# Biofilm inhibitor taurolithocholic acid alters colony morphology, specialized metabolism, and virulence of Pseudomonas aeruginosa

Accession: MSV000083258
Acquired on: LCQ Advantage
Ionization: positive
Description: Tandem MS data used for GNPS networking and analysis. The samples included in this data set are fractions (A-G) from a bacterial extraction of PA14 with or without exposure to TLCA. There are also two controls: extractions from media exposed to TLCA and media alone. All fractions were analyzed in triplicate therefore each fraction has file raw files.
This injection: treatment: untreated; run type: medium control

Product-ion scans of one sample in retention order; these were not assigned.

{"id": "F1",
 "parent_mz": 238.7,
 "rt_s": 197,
 "peakList": [
  {"mz": 147.5, "intensity": 15},
  {"mz": 162.7, "intensity": 100},
  {"mz": 176.9, "intensity": 15},
  {"mz": 178.6, "intensity": 7},
  {"mz": 193.5, "intensity": 9},
  {"mz": 202.2, "intensity": 17},
  {"mz": 207.6, "intensity": 33},
  {"mz": 220.7, "intensity": 6},
  {"mz": 223.6, "intensity": 9},
  {"mz": 239.0, "intensity": 20}
]}

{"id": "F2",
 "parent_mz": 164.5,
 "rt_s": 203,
 "peakList": [
  {"mz": 104.8, "intensity": 11},
  {"mz": 107.6, "intensity": 11},
  {"mz": 131.6, "intensity": 26},
  {"mz": 132.6, "intensity": 100},
  {"mz": 133.6, "intensity": 62},
  {"mz": 135.7, "intensity": 13},
  {"mz": 146.6, "intensity": 56},
  {"mz": 149.5, "intensity": 95},
  {"mz": 150.5, "intensity": 86},
  {"mz": 163.0, "intensity": 12}
]}

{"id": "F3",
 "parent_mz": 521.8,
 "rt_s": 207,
 "peakList": [
  {"mz": 288.4, "intensity": 7},
  {"mz": 297.1, "intensity": 9},
  {"mz": 333.7, "intensity": 16},
  {"mz": 351.0, "intensity": 7},
  {"mz": 381.4, "intensity": 10},
  {"mz": 394.1, "intensity": 10},
  {"mz": 394.8, "intensity": 9},
  {"mz": 395.7, "intensity": 19},
  {"mz": 409.6, "intensity": 100},
  {"mz": 521.7, "intensity": 8}
]}

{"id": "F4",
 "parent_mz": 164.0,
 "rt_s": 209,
 "peakList": [
  {"mz": 89.6, "intensity": 18},
  {"mz": 106.7, "intensity": 25},
  {"mz": 117.7, "intensity": 8},
  {"mz": 120.7, "intensity": 18},
  {"mz": 130.6, "intensity": 9},
  {"mz": 131.6, "intensity": 57},
  {"mz": 132.8, "intensity": 16},
  {"mz": 133.5, "intensity": 52},
  {"mz": 149.5, "intensity": 100},
  {"mz": 150.4, "intensity": 14}
]}

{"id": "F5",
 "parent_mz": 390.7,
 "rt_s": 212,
 "peakList": [
  {"mz": 148.9, "intensity": 100},
  {"mz": 166.6, "intensity": 51},
  {"mz": 260.3, "intensity": 18},
  {"mz": 278.6, "intensity": 71}
]}

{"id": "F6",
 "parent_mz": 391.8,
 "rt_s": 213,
 "peakList": [
  {"mz": 112.4, "intensity": 6},
  {"mz": 148.9, "intensity": 100},
  {"mz": 166.6, "intensity": 61},
  {"mz": 259.8, "intensity": 6},
  {"mz": 260.5, "intensity": 28},
  {"mz": 278.6, "intensity": 97}
]}

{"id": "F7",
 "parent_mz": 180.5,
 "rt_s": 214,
 "peakList": [
  {"mz": 104.3, "intensity": 12},
  {"mz": 104.9, "intensity": 10},
  {"mz": 117.2, "intensity": 26},
  {"mz": 121.0, "intensity": 14},
  {"mz": 122.5, "intensity": 40},
  {"mz": 147.3, "intensity": 30},
  {"mz": 148.2, "intensity": 19},
  {"mz": 151.4, "intensity": 17},
  {"mz": 162.7, "intensity": 100},
  {"mz": 165.7, "intensity": 16}
]}

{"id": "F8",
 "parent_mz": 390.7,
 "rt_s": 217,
 "peakList": [
  {"mz": 148.9, "intensity": 100},
  {"mz": 166.7, "intensity": 40},
  {"mz": 259.7, "intensity": 6},
  {"mz": 260.4, "intensity": 6},
  {"mz": 278.6, "intensity": 67}
]}

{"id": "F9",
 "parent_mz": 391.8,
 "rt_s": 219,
 "peakList": [
  {"mz": 112.6, "intensity": 8},
  {"mz": 148.9, "intensity": 100},
  {"mz": 166.7, "intensity": 48},
  {"mz": 260.2, "intensity": 27},
  {"mz": 278.6, "intensity": 97}
]}

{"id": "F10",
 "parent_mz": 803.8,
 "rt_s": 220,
 "peakList": [
  {"mz": 300.5, "intensity": 13},
  {"mz": 412.8, "intensity": 100},
  {"mz": 704.9, "intensity": 6},
  {"mz": 771.3, "intensity": 16}
]}

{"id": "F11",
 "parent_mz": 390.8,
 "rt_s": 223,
 "peakList": [
  {"mz": 112.6, "intensity": 5},
  {"mz": 148.9, "intensity": 100},
  {"mz": 166.6, "intensity": 55},
  {"mz": 260.4, "intensity": 16},
  {"mz": 278.7, "intensity": 84}
]}

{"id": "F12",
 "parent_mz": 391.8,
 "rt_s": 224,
 "peakList": [
  {"mz": 148.9, "intensity": 100},
  {"mz": 166.7, "intensity": 38},
  {"mz": 259.6, "intensity": 11},
  {"mz": 260.4, "intensity": 28},
  {"mz": 278.7, "intensity": 76}
]}
